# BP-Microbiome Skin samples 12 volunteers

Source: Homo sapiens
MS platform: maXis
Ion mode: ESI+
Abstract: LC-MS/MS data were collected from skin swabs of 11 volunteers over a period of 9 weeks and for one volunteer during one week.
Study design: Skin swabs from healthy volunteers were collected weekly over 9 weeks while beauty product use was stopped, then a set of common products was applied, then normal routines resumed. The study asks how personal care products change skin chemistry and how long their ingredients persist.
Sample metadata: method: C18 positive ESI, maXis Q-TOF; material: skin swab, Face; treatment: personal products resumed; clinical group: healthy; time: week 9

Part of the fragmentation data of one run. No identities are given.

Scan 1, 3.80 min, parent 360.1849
101.128 528
105.031 405
125.092 695
127.080 427
137.831 420
163.076 941
188.125 789
189.010 463
195.112 463
199.061 420
203.072 420
226.128 434
262.144 405
289.174 434
300.100 630
325.161 398
341.198 999
344.214 463

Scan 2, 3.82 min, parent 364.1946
101.059 358
125.102 402
129.051 698
134.099 308
145.111 434
151.093 320
201.109 999
202.102 339
203.157 446
223.047 352
229.130 352
287.183 352
327.199 371
328.225 302
329.154 459
343.135 302
345.204 327
362.260 302

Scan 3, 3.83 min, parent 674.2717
148.102 365
155.066 305
160.106 270
177.094 305
181.049 999
199.066 260
255.101 270
267.069 260
267.153 320
268.100 275
326.103 280
344.189 265
385.119 295
392.137 270
524.614 305
639.221 265
643.118 270
662.392 285

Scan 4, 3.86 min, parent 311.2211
85.065 529
105.071 700
109.101 563
123.086 658
125.093 999
129.091 598
145.036 598
166.123 555
178.118 555
194.154 546
211.164 837
239.137 546
268.096 538
277.175 555
281.091 598
288.069 649
293.212 939
311.217 751

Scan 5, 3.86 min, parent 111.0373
86.997 437
90.387 110
90.524 336
90.544 356
92.497 366
98.486 397
98.510 753
98.764 141
99.013 266
99.530 999
100.313 110
100.640 266
105.510 351
108.535 402
109.513 331

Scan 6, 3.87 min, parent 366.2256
93.068 516
129.055 550
140.106 640
151.088 752
159.071 640
163.108 584
167.095 707
182.054 752
185.113 651
191.097 617
257.121 763
267.156 539
293.187 752
293.212 573
311.165 595
329.226 505
331.190 999
366.225 797

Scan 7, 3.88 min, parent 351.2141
147.102 360
190.186 331
191.059 301
211.134 367
212.148 514
247.088 290
261.189 301
268.175 284
291.179 290
313.199 307
332.235 325
333.120 307
334.177 284
340.115 349
347.083 284
348.945 384
349.203 290
351.212 999

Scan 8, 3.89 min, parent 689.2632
127.039 584
151.037 556
194.083 594
205.085 575
207.063 565
211.130 641
262.173 613
287.123 575
299.089 613
317.205 547
344.120 698
367.165 698
409.220 650
483.193 575
612.566 820
628.023 613
669.364 594
689.269 999

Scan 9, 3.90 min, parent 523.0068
89.060 532
133.089 387
148.051 467
155.103 554
165.095 467
199.131 532
206.043 430
221.137 999
224.240 387
227.128 496
245.139 394
283.125 438
285.166 394
315.112 401
384.211 416
419.685 408
517.671 460
521.295 780

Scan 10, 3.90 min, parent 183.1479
93.068 915
97.968 915
105.074 788
120.088 465
123.080 521
123.126 746
141.958 746
147.078 605
149.074 957
155.069 999
156.137 859
156.201 267
157.141 633
159.967 872
160.071 816
165.105 605
165.130 915

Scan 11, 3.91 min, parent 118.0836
88.571 113
118.084 999

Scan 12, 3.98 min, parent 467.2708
101.059 438
125.095 431
139.048 643
139.115 397
166.054 500
173.069 383
191.029 459
201.031 417
227.146 390
245.126 383
315.109 390
316.122 431
339.210 410
371.011 390
447.146 397
457.236 472
465.251 938
467.270 999

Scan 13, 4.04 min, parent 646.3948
99.045 904
131.091 972
166.098 986
181.049 808
191.070 780
228.190 999
244.924 821
283.162 876
299.147 890
311.225 767
338.110 986
471.847 972
489.322 862
609.255 780
629.370 780
643.321 890
643.694 972
644.299 808

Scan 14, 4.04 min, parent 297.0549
114.093 135
133.086 139
137.055 99
139.080 99
149.004 137
158.984 94
160.972 122
176.038 120
179.110 99
225.092 92
225.113 97
243.139 99
244.122 122
257.003 126
264.218 112
279.147 111
281.145 120
297.055 999

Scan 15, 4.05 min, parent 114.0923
113.019 259
113.735 310
114.053 295
114.090 999

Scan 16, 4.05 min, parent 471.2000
99.045 252
123.109 228
135.114 228
169.075 267
175.091 240
182.916 321
221.152 294
228.139 244
240.079 232
267.087 232
303.104 252
309.151 999
310.094 232
310.149 345
420.142 248
437.223 248
444.217 275
468.318 302

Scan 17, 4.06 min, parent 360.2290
83.047 373
85.026 360
97.063 411
109.103 455
111.077 392
124.152 310
153.123 417
163.075 999
164.075 468
167.065 689
176.103 297
182.121 329
213.085 531
227.140 360
265.104 424
272.103 335
281.175 367
289.080 373

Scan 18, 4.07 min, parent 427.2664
83.051 124
109.063 87
113.059 94
120.086 101
167.094 88
259.102 94
264.066 85
282.136 110
302.084 88
339.171 91
365.097 105
372.138 90
375.201 105
410.327 110
412.804 114
419.727 105
425.273 121
427.271 999

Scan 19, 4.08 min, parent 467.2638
95.082 646
105.070 775
123.036 740
137.108 999
139.053 587
151.069 611
156.082 846
163.101 623
167.073 658
171.095 775
175.112 646
207.132 635
211.122 669
223.113 681
235.170 705
409.040 658
447.273 623
465.238 611

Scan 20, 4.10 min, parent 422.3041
114.100 285
125.097 285
127.068 331
142.121 290
154.138 306
166.018 296
173.118 586
177.125 285
179.179 423
180.143 296
185.127 306
229.143 734
269.176 999
277.212 311
280.116 316
319.052 321
378.267 387
384.250 357

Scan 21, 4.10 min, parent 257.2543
80.945 150
105.031 101
127.073 189
153.094 186
155.137 131
156.146 131
163.073 156
163.103 68
189.157 186
201.130 112
211.099 142
212.200 999
213.203 112
237.076 74
239.131 118
239.168 159
240.149 153
241.304 257

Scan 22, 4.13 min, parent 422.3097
105.067 487
137.097 520
139.106 487
141.092 586
155.105 537
177.043 537
229.148 726
229.152 999
230.134 520
259.175 570
269.177 784
277.223 479
278.219 561
291.183 578
304.067 619
313.164 479
333.196 495
349.257 503

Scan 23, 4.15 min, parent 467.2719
100.073 221
131.091 279
133.111 201
139.051 266
153.049 182
155.050 191
165.118 188
168.112 178
213.143 182
217.140 276
233.785 272
241.078 201
286.991 204
291.176 188
422.079 211
431.240 263
449.257 337
467.273 999

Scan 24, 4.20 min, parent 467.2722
93.043 360
121.039 518
126.093 307
133.083 328
139.047 878
161.088 380
182.048 312
233.140 433
293.129 396
298.301 380
301.831 328
323.084 317
352.705 365
403.273 322
449.252 396
464.233 312
465.261 317
467.270 999

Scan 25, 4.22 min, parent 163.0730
84.958 276
105.029 342
115.074 464
115.973 260
125.981 232
126.983 160
145.031 287
163.074 999

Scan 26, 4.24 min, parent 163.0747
103.049 278
105.031 440
107.051 154
110.982 201
131.052 230
163.071 999

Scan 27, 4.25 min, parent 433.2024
113.095 858
203.102 768
217.103 820
228.165 730
233.210 884
237.075 717
242.159 922
243.109 807
263.145 999
285.971 794
293.210 717
311.217 730
319.150 922
323.169 717
338.196 705
401.228 794
416.254 768
433.199 730

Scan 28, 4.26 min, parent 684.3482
155.069 290
173.078 999
217.107 843
243.147 290
261.131 359
308.115 285
342.219 277
343.975 307
353.227 848
354.283 316
433.205 683
435.214 368
439.119 281
584.611 281
649.301 337
650.298 333
650.341 350
667.313 800

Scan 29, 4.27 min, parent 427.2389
111.045 696
127.111 999
171.118 726
174.069 676
180.044 525
206.103 575
209.079 575
217.149 696
232.028 717
261.105 515
267.134 505
278.892 626
351.191 515
372.291 565
376.719 686
389.230 616
425.287 605
427.237 757

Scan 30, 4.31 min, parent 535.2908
139.042 799
139.080 799
146.065 858
146.094 693
171.121 776
284.146 646
293.034 646
307.146 905
311.183 846
385.213 635
400.170 822
413.065 623
417.741 822
428.137 611
459.164 611
481.316 646
532.480 999
533.312 893

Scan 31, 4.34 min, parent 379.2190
95.050 455
95.087 535
113.112 508
121.038 945
149.137 482
152.077 500
167.100 455
170.121 580
177.051 490
183.106 500
221.116 580
249.139 455
250.074 490
257.144 473
263.162 535
296.218 562
345.241 482
379.221 999

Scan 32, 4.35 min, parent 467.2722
140.111 781
151.047 689
156.074 643
175.110 701
183.150 770
189.119 689
193.116 999
200.198 678
211.141 689
236.092 632
261.093 655
267.173 689
296.143 850
323.192 770
391.245 666
449.271 862
452.146 758
465.196 678

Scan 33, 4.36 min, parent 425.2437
93.069 808
123.045 940
135.040 823
147.112 749
167.101 808
168.087 764
174.127 926
183.109 940
184.076 999
197.080 882
265.082 793
280.895 867
301.155 911
307.111 852
371.235 793
375.262 764
391.231 911
405.045 852

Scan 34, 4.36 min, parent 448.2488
86.095 859
121.099 718
123.076 929
127.118 872
167.075 718
217.120 915
227.119 718
235.152 900
243.123 718
244.075 999
275.121 929
341.180 830
345.105 802
357.174 760
365.134 830
412.242 718
414.651 886
431.253 732

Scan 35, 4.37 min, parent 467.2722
89.057 689
99.041 905
99.077 837
102.899 972
139.052 999
149.058 932
150.035 702
153.094 797
157.121 851
159.072 689
223.164 675
251.186 702
267.132 716
268.883 783
348.197 756
430.202 702
431.180 905
433.321 932

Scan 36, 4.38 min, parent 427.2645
97.063 673
107.087 704
125.091 568
137.092 578
169.135 536
187.118 600
225.143 652
237.172 578
239.061 547
265.105 578
303.139 568
323.189 557
384.972 610
386.284 610
392.206 557
393.232 652
425.269 578
427.267 999

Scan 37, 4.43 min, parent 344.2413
113.087 657
135.114 708
165.123 708
211.130 733
223.080 797
251.200 733
257.070 657
262.009 657
291.182 657
308.211 733
311.169 721
321.204 683
323.084 746
326.179 746
326.236 657
327.145 746
327.192 898
342.315 999

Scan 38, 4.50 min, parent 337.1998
110.102 999
111.041 378
121.068 519
141.089 362
153.088 401
173.113 409
177.000 456
183.079 362
220.906 472
229.141 330
229.178 401
233.137 440
234.107 440
301.142 346
321.221 448
324.655 378
335.300 378
337.200 401

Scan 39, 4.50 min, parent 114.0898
97.061 369
104.795 538
106.474 146
114.090 999

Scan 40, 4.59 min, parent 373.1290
90.973 260
109.100 289
176.089 298
186.088 265
239.119 355
273.912 322
295.087 279
301.065 260
302.229 289
312.110 298
312.190 284
327.083 563
328.046 322
329.100 294
339.078 544
341.106 369
357.956 317
373.127 999

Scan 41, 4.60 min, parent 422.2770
107.082 430
116.074 392
143.106 438
171.099 684
172.136 453
203.832 407
228.130 476
257.163 446
259.208 446
317.942 438
364.132 400
369.227 676
370.219 453
387.237 999
388.242 546
393.214 407
405.353 384
420.289 415

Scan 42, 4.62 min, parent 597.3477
117.070 449
124.077 463
127.048 398
163.058 478
172.108 500
177.056 391
187.153 420
203.106 405
208.129 478
219.205 398
237.083 470
255.227 999
267.092 398
277.143 680
325.659 442
427.246 398
525.303 442
597.339 500

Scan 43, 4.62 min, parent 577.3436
88.072 605
95.045 596
102.066 585
110.067 626
111.075 616
183.131 747
199.134 656
252.110 585
259.109 848
283.189 565
289.026 747
309.167 999
351.163 919
381.193 565
397.225 656
504.723 565
552.104 605
557.245 626

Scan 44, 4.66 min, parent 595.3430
102.069 404
133.106 412
153.081 450
165.016 427
185.151 404
201.001 473
225.083 442
233.077 450
279.115 488
295.254 435
333.193 435
397.239 404
426.313 534
535.287 442
547.182 473
592.318 595
593.328 999
595.335 473

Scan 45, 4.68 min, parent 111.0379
74.973 602
86.999 917
96.008 999
97.026 848
99.008 821
99.024 821

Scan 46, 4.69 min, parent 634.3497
123.040 361
124.077 999
132.067 401
133.098 361
199.100 408
260.114 342
293.205 368
308.067 348
351.181 361
367.120 447
378.245 394
381.119 427
383.238 408
543.719 434
579.356 414
605.449 368
617.344 427
624.735 480

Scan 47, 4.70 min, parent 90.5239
79.021 278
88.026 999

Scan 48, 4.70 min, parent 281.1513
87.043 335
131.091 487
132.083 405
152.062 303
165.071 310
166.118 303
168.089 341
171.058 424
173.131 430
187.104 291
193.084 329
197.054 297
211.075 480
216.099 329
223.062 335
225.084 461
263.151 291
281.149 999

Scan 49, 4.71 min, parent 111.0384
88.026 305
91.005 805
96.006 999

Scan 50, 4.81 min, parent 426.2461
101.058 999
109.102 551
121.042 542
149.060 542
155.110 560
178.134 607
233.184 728
328.197 514
339.218 542
345.186 523
348.986 532
355.684 485
372.268 504
379.235 588
391.241 485
399.248 542
407.212 645
423.760 728

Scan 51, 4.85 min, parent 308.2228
97.102 532
99.075 495
116.068 412
123.082 605
137.097 495
147.112 586
149.130 477
151.081 449
194.080 412
205.119 999
240.086 559
249.098 586
272.175 550
274.838 550
288.925 742
289.189 422
290.227 486
292.195 458

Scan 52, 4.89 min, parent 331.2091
95.085 518
114.053 627
143.120 500
143.137 563
149.057 999
149.078 681
150.061 463
153.096 654
188.128 545
189.107 681
190.115 572
223.160 599
233.177 627
275.114 490
277.235 736
294.199 472
295.193 472
303.173 608

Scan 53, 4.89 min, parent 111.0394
87.005 365
88.022 613
96.008 999
97.010 438

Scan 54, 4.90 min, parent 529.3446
125.094 769
129.048 781
146.053 666
183.098 620
191.139 666
203.874 700
207.126 666
250.918 654
252.192 861
253.092 999
319.198 689
322.142 700
328.870 677
335.224 677
391.264 758
477.331 700
511.322 643
518.182 654

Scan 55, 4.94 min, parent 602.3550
102.069 687
133.085 740
153.083 518
171.138 767
293.214 544
306.136 455
315.207 455
336.196 500
341.170 553
347.190 999
462.770 518
484.220 464
525.269 589
549.349 482
568.387 473
583.812 518
587.382 553
593.183 562

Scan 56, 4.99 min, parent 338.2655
101.056 323
111.110 244
130.075 224
149.130 303
176.982 288
186.094 229
195.102 268
209.090 403
233.126 234
247.138 224
293.201 338
295.052 204
301.238 259
302.253 209
305.177 249
319.223 249
321.206 214
338.261 999

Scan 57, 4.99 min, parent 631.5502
89.056 460
95.087 420
109.068 500
123.038 480
124.079 373
133.081 460
140.066 453
155.073 413
209.122 400
220.106 386
229.094 360
251.145 406
267.157 373
316.279 999
326.923 373
336.091 366
347.213 380
539.365 386

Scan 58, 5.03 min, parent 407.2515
121.041 409
121.105 172
173.977 160
185.132 184
205.190 175
293.163 187
295.151 163
305.208 216
338.928 237
353.257 240
371.264 184
371.375 178
389.244 572
390.254 513
403.916 208
405.232 427
405.296 187
407.256 999

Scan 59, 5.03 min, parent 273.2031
104.077 522
109.097 343
117.058 492
118.059 283
123.075 582
161.129 418
172.170 335
203.181 447
213.145 291
221.119 410
224.242 351
225.238 455
236.232 343
237.179 395
254.241 999
255.082 395
255.248 351
273.204 596

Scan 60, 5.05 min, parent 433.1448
167.100 159
171.100 151
269.051 154
277.198 253
285.074 159
303.162 179
303.197 151
317.803 198
344.053 186
360.078 151
362.305 156
370.092 154
380.106 154
388.078 260
388.124 171
403.098 345
431.150 201
433.144 999

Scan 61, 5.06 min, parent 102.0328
84.962 532
88.022 598
97.027 999

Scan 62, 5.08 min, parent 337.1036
80.945 271
101.058 287
109.106 318
121.040 282
122.105 266
127.077 282
176.071 246
177.122 287
185.122 266
193.112 251
203.012 369
283.182 287
299.158 246
301.832 241
322.217 292
335.203 236
335.304 241
337.100 999

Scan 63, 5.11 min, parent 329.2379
119.084 393
130.046 380
131.049 412
143.118 374
147.071 999
148.059 406
163.145 361
175.104 354
200.199 367
201.102 354
212.134 380
219.108 464
221.116 367
274.933 367
293.218 503
297.218 451
311.214 380
329.238 548

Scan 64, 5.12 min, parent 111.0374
79.016 846
87.001 291
88.022 999
97.026 125
99.012 805
99.031 305
100.031 985
107.971 527
109.112 194

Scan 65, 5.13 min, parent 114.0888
96.076 271
99.525 271
111.347 93
114.091 999

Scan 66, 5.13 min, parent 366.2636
102.057 999
110.065 530
120.068 530
138.057 683
145.093 775
156.072 999
170.091 714
175.007 581
182.126 561
211.113 561
212.131 703
283.181 581
307.239 693
332.735 571
339.668 622
348.248 744
348.257 816
349.227 540

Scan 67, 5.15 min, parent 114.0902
82.537 292
114.090 999

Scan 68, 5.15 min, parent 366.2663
110.066 674
135.116 441
156.072 666
163.118 418
165.092 465
170.081 968
174.122 472
273.189 403
299.109 519
318.204 542
326.258 395
330.325 581
338.186 410
348.252 875
349.237 604
349.262 581
364.261 681
366.263 999

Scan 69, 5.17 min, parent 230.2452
131.973 268
150.068 447
183.106 477
195.142 82
218.084 388
230.244 999

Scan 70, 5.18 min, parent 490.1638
109.095 519
121.046 488
123.075 380
129.079 441
149.016 503
153.024 643
167.106 434
193.044 457
194.049 410
237.125 488
318.204 426
347.087 550
429.119 418
430.831 418
473.144 999
474.141 511
475.149 403
488.347 395

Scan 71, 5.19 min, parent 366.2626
107.966 372
110.073 348
123.126 422
138.139 391
153.096 348
163.108 360
180.105 397
210.110 633
211.115 385
233.092 472
269.181 366
271.086 385
331.214 447
347.201 385
348.253 999
349.241 354
349.267 583
366.262 589

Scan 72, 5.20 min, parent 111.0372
79.014 999
88.020 694
97.024 749
99.009 860

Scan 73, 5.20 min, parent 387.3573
99.075 388
120.098 291
123.126 348
175.033 394
201.127 251
257.724 388
268.260 999
270.294 257
275.143 308
307.141 303
327.192 285
329.107 354
332.216 354
336.892 308
368.243 274
371.194 342
371.235 451
387.356 662

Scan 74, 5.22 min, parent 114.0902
79.694 158
114.091 999
